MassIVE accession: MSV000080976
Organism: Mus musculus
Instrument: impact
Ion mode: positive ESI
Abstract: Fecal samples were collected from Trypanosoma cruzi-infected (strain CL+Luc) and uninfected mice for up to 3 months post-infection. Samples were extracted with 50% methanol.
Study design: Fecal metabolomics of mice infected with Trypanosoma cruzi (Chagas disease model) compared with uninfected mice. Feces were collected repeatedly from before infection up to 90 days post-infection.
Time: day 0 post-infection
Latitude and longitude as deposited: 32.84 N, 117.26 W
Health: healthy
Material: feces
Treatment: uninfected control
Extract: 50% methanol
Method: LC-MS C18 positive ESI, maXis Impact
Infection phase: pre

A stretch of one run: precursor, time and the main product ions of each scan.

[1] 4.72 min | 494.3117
strong (>30%): 312.198 330.209 287.168 245.157 258.189 313.187 491.283
medium (5-30%): 419.261 376.214 304.194 174.095 277.219 134.064 412.286 136.080 165.059 161.064 331.208 203.073 492.291 288.169 430.298

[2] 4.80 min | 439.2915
strong (>30%): 123.048 131.074 277.183 85.034 439.286 103.081
medium (5-30%): 137.065 379.212 249.188 132.078 311.141 278.188 163.076 437.251 124.051 145.106 231.115 144.106 254.200 243.215 147.122 171.123

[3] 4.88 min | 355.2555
strong (>30%): 200.205 355.253 353.233
medium (5-30%): 145.105 159.122 133.106 202.221 213.168 107.091 184.212 201.207 81.075 131.091 105.076 199.152 91.060 197.135 171.121 119.089 95.090 147.120 198.191

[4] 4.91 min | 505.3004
strong (>30%): 505.300 433.279
medium (5-30%): 434.283 355.266
weak (<5%): 503.304 435.287 373.284

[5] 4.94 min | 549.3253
strong (>30%): 549.327 477.306
medium (5-30%): 547.357 478.308
weak (<5%): 455.312 546.315 381.319 546.347 399.329 473.326 453.303 479.308 177.059 355.268 417.338

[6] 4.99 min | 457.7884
strong (>30%): 389.252
medium (5-30%): 355.266 390.254 447.242 431.264 159.121 456.249 173.137 107.089 187.150 427.201 145.106 413.255 131.074 445.204 387.236 429.231 455.242 105.073
weak (<5%): 448.246 369.192 81.076

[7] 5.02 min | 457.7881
strong (>30%): 389.252
medium (5-30%): 447.244 355.267 145.104 390.254 431.262 159.120 135.120 429.232 121.105 147.121 133.106 161.137 427.193 173.137 413.252 455.266 351.189 149.098 448.250 131.076 337.255

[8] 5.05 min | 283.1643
strong (>30%): 224.128 215.123 206.118
medium (5-30%): 233.132 159.121 197.110 105.074 133.105 187.110 200.119 119.089 145.105 81.075 107.091 131.090 196.115 95.091 193.042 269.108 271.123 251.100 173.137

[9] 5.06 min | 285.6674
strong (>30%): 224.128 215.123 206.118 233.133
medium (5-30%): 200.118 159.121 105.075 197.112 161.137 119.090 187.110 95.091 269.109 81.075 196.099 107.090 271.123 145.105 196.113 147.121 191.111 133.106

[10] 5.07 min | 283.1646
strong (>30%): 224.129 215.123 206.118 159.122
medium (5-30%): 105.075 233.134 200.119 161.136 269.109 145.106 197.112 119.090 93.076 147.120 187.111 196.100 107.091 191.109 81.076 131.090 95.092 109.107

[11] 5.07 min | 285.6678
strong (>30%): 224.128 215.123 206.118 233.133
medium (5-30%): 159.121 200.117 105.075 197.112 161.137 187.109 107.090 271.125 145.105 203.105 133.106 147.120 269.110 95.090 196.117 121.106 119.090 131.090

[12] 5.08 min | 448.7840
strong (>30%): 447.242 429.234 355.264
medium (5-30%): 159.121 145.105 161.136 255.212 253.199 135.121 446.403 147.121 271.210 124.042 411.223 356.270 445.228 199.150 411.290 131.089 446.233 149.137 413.314

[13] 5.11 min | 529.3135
strong (>30%): 529.315
medium (5-30%): 527.300 465.253 447.244
weak (<5%): 343.189 461.275 511.309 411.219 483.263 526.311 389.254 481.251 275.177 331.086 137.064 355.264 527.243 527.210 109.107 411.331 429.231 511.258

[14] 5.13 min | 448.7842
strong (>30%): 447.242 429.232 355.265
medium (5-30%): 124.080 159.121 140.111 446.273 253.195 430.236 135.120 445.227 147.120 161.136 145.106 255.211 411.223 109.107 337.253 95.092 133.105 216.109 185.137

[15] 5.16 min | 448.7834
strong (>30%): 447.243 124.080 429.234 140.111 355.266
medium (5-30%): 446.265 253.194 159.121 430.235 356.266 216.109 147.121 161.138 411.224 95.091 125.082 410.261 133.105 107.091 255.214 337.255 373.275

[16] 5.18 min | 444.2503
strong (>30%): 138.096 251.179 124.080
medium (5-30%): 140.111 444.252 122.064 207.152 139.100 279.172 253.194 252.183 355.263 235.148
weak (<5%): 94.069 216.108 400.227 233.169 105.072 166.089 120.087 121.106 159.120

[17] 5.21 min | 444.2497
strong (>30%): 138.096 251.179
medium (5-30%): 124.080 140.111 122.064 207.153 444.251 252.182 336.191 279.173 253.195 335.194 216.107 159.117 235.147 355.264 429.233 139.098 161.134 105.075 428.247 314.154

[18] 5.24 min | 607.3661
strong (>30%): 607.367
medium (5-30%): 535.345
weak (<5%): 536.350 487.275 485.256 166.092 604.362 605.313 585.243 605.370 486.261 605.413 569.244 567.225 467.253 583.228 180.110 587.240 589.326 537.353 565.214 289.156

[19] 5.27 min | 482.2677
strong (>30%): 335.193 176.112 353.203 289.195
medium (5-30%): 188.148 317.183 158.101 245.169 336.195 290.199 86.102 169.138 354.206 177.114 160.080 279.173 132.086 318.187 189.150 120.086 126.132
weak (<5%): 160.118

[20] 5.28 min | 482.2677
strong (>30%): 176.111 335.193 289.194 353.204 188.148 158.102
medium (5-30%): 317.184 245.169 169.138 86.102 290.197 336.196 354.206 160.081 177.114 279.173 132.086 120.086 126.132 203.122 166.090 160.116

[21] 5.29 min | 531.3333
strong (>30%): 531.333 529.317
medium (5-30%): 465.256 407.108 461.277
weak (<5%): 528.302 447.245 463.239 481.248 310.185 483.267 511.270 389.252 408.112

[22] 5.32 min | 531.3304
strong (>30%): 531.330 529.315
medium (5-30%): 463.238 461.273 465.250 407.110 481.247 447.241
weak (<5%): 389.254 528.299 413.310 310.184 483.267 462.277 464.244 513.318 335.194 445.229

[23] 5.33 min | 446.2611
strong (>30%): 138.096 446.264 428.247 140.112 427.248 121.105 107.091 251.181 146.032 95.090 314.142 216.110 145.105 133.105 271.204 333.148 253.198 339.185 173.131 122.066 330.174 171.120

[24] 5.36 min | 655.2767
strong (>30%): 655.277
medium (5-30%): 652.394
weak (<5%): 653.399 177.059 266.111 279.237 651.387 126.028 653.336 355.263 596.265 520.250 537.240 301.160 356.269 580.371 337.258 332.219 459.332 611.251 145.031 180.103

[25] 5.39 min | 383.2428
strong (>30%): 383.242 350.308 346.277 363.303
medium (5-30%): 367.334 151.080 163.080 275.202 72.087 135.084 292.229 381.317 247.209 135.121 364.303 351.313 145.105 123.085 105.073 347.283 175.116 332.298

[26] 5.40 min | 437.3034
strong (>30%): 335.192 267.209 204.179 276.200 353.200 339.230
medium (5-30%): 437.301 317.182 268.215 277.203 321.221 205.181 125.101 354.205 97.107 107.090 147.122 435.176 336.193 275.210 374.277 121.109

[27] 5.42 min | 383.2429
strong (>30%): 383.244 350.307 346.276 363.302 367.334
medium (5-30%): 151.080 163.080 275.202 109.107 159.121 381.263 157.105 247.210 72.087 292.230 107.091 348.290 347.281 381.314 95.092 257.195 121.105

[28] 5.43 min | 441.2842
strong (>30%): 441.285 335.193 353.203
medium (5-30%): 317.180 336.198 354.208 277.199 318.186
weak (<5%): 149.102 121.104 438.311 173.136 439.329 138.094 133.105 93.075 205.181 268.213 95.091 276.198 355.189 337.211

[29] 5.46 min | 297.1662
strong (>30%): 123.048 203.115 174.096 154.079
medium (5-30%): 232.136 201.099 191.064 249.104 133.021 145.076 115.012 133.059 209.074 280.267 134.063 153.072 163.080 125.057 137.063 124.053 247.090 131.008

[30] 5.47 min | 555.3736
strong (>30%): 131.075 455.315
medium (5-30%): 103.081 277.091 456.321 457.331 454.302 553.338 132.081 473.325 511.339 472.319 553.255 523.352 458.335 552.322 166.091 413.248 117.094
weak (<5%): 512.340 175.135 541.363

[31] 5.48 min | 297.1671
strong (>30%): 123.049 174.095 203.117
medium (5-30%): 154.082 124.052 232.135 145.075 151.032 153.070 163.081 249.105 191.064 109.103 134.065 209.075 105.075 119.091 160.061 261.158 107.089 194.109 133.060

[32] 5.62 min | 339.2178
strong (>30%): 228.051
medium (5-30%): 339.219 229.052 180.108 282.026 337.231 222.012 105.075 133.107 135.119 230.054 224.071 238.040 123.050 179.093 264.020 256.054 242.071

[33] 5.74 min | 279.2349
strong (>30%): 225.136 177.091 95.090 147.121 107.091
medium (5-30%): 105.075 257.111 93.074 135.121 109.105 217.078 184.099 271.124 133.106 119.091 121.105 253.116 143.059 231.094 170.083 207.057 197.104

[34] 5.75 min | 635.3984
strong (>30%): 635.398
medium (5-30%): 563.377 564.381
weak (<5%): 536.236 565.381

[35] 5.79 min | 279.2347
strong (>30%): 225.136 271.125 105.074 177.089 95.091 107.090 147.121 93.075 170.083 161.138 197.105 133.106 184.096
medium (5-30%): 119.089 91.059 257.108 135.120 109.105 224.127 81.076 217.079 216.130

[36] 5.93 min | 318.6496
strong (>30%): 282.033 264.022 238.042
medium (5-30%): 256.053 95.091 222.011 145.107 228.061 220.032 147.120 202.021 119.089 121.107 107.090 300.042 105.076 159.119 161.138 254.038 246.009 109.106 203.996

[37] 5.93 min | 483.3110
strong (>30%): 483.311
medium (5-30%): 335.192 353.203 481.295 333.241 149.098 317.183 409.351 189.132 336.199 147.121 135.121
weak (<5%): 354.208 121.105 203.057 460.210 464.237 107.092 209.115 162.118 95.091 109.106

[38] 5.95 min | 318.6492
strong (>30%): 282.032 264.021 256.053
medium (5-30%): 246.010 238.043 220.029 300.043 222.013 202.021 159.121 210.047 119.091 228.056 254.036 203.999 107.091 213.167 283.037 91.060 147.123 254.206 133.107

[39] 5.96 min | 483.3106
strong (>30%): 483.310
medium (5-30%): 335.192 353.203 481.295 149.100 333.242 317.183
weak (<5%): 203.057 354.205 336.197 189.131 121.106 95.091 334.246 149.138 464.236 107.090 162.115 409.348 209.118 145.105 281.229

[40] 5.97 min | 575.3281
strong (>30%): 271.183 299.178
medium (5-30%): 319.186 272.187 412.263 158.101 300.182 172.118 229.158 206.105 347.182 124.115 320.188 116.075
weak (<5%): 413.264

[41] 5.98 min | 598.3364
strong (>30%): 162.059 208.064 355.264 190.053
medium (5-30%): 356.268 462.269 146.064 337.254 163.062 209.068 191.056
weak (<5%): 245.157 227.145 319.242 463.270 357.273 199.152 297.125 213.170

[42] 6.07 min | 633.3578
strong (>30%): 633.357 563.379
medium (5-30%): 374.227 261.141 402.224 564.379 130.091 144.107 85.034 411.255 536.236 131.088 122.031
weak (<5%): 537.235 274.117 515.302 631.372 335.219 375.225 183.069 455.287 229.156

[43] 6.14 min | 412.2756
strong (>30%): 357.281
medium (5-30%): 358.286 147.121 215.184 161.136 135.122 133.105 149.136 395.228 247.173 275.204 109.106 175.152 107.090 221.157 121.106 163.153 201.167 159.120 195.141 95.090 119.090

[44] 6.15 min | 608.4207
strong (>30%): 357.281 449.259 358.284
medium (5-30%): 467.269 431.248 450.262 447.243 468.272 432.253
weak (<5%): 413.238 215.183 247.173 339.271 221.157 359.288 275.203 195.141 261.186

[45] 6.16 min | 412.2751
strong (>30%): 357.281
medium (5-30%): 135.121 358.285 161.137 149.137 147.121 215.182 95.091 201.168 195.142 395.232 261.187 121.106 133.106 175.153 107.090 109.106 247.173 163.150 275.204 221.155 159.122

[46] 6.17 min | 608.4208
strong (>30%): 357.281 449.258
medium (5-30%): 358.284 467.269 431.248 450.262 447.244 468.272
weak (<5%): 413.239 432.254 339.270 215.182 359.289 195.141 247.173 261.187 321.260 412.275 221.157

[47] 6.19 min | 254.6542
strong (>30%): 95.091 107.090 170.082 217.079 105.075 225.137 93.075 130.051 91.059 177.090 119.089 135.121 121.105 81.075 109.107 184.096 79.061 207.059 197.107 193.041 239.099 157.021

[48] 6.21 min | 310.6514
strong (>30%): 266.037 248.026 238.041
medium (5-30%): 220.031 240.058 230.017 202.021 204.038 222.046 147.122 284.046 186.026 159.120 267.042 145.105 184.010 105.074 249.030 95.091 119.090 133.107 239.046

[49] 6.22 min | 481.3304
strong (>30%): 481.329
medium (5-30%): 306.283 437.265 307.285 397.276
weak (<5%): 450.260 432.252 479.285 271.184 149.102 158.101 335.195 438.273 449.259 147.123 398.279 161.137 431.251 468.278 145.105 313.217 184.079

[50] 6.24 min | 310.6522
strong (>30%): 266.037 248.027 238.043
medium (5-30%): 220.032 240.058 222.047 202.020 230.016 284.050 204.036 145.105 267.040 186.027 184.011 131.090 133.105 147.121 107.090 159.121 239.184 249.030 157.105

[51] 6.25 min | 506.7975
strong (>30%): 266.037 355.266 357.281 248.026 356.271
medium (5-30%): 449.261 230.016 447.244 358.284 267.039 429.236 413.237 311.153 302.146 284.045 431.252 147.122 161.136 465.254 467.268 159.121 107.091

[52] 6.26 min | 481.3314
strong (>30%): 481.331
medium (5-30%): 306.283 437.266 397.277 149.100 479.278 307.286 450.263 271.184
weak (<5%): 135.123 432.255 137.062 449.261 266.040 438.269 335.190 165.094 151.083 184.077 85.033 121.105 355.265

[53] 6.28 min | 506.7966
strong (>30%): 266.037 355.265 248.027 357.282 356.270
medium (5-30%): 449.259 284.050 447.243 429.236 431.242 147.121 467.269 358.284 505.284 267.040 119.090 311.156 413.239 230.017 247.173 149.100 165.094

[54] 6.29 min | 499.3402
strong (>30%): 499.341 497.319
medium (5-30%): 497.805 461.291 333.244 496.313 461.796
weak (<5%): 479.313

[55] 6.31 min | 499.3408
strong (>30%): 499.340 497.315
medium (5-30%): 497.805 461.292 496.315 461.794 333.242 479.322
weak (<5%): 462.296 433.282

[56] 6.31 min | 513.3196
strong (>30%): 513.321 511.305
medium (5-30%): 413.235 449.258
weak (<5%): 493.295 371.195 431.250 510.290 131.074 495.316 467.269 415.284 151.082 201.104 497.315 121.108

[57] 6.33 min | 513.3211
strong (>30%): 513.321 511.305
weak (<5%): 413.232 493.294 449.258 495.311 415.284 431.248 510.293 414.235 135.086 467.276 416.289

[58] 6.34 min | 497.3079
strong (>30%): 495.309 497.307
medium (5-30%): 461.292 461.797 165.094 327.194 333.240 131.075
weak (<5%): 411.253 355.191 367.219 179.072 317.248 449.261 201.100

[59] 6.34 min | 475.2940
strong (>30%): 475.291 449.260
medium (5-30%): 431.249 165.096 306.283 413.238 467.272 439.282 439.788 473.330 149.102 450.263 147.122 189.131 109.105 131.074 107.092 119.091 123.121 203.146 135.120 159.122

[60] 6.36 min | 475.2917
strong (>30%): 475.293 449.259 431.252 165.096
medium (5-30%): 467.271 450.261 306.283 149.100 413.232 109.106 439.283 337.276 473.322 133.105 147.120 439.783 432.249 131.074 271.184 473.286 121.103 414.237
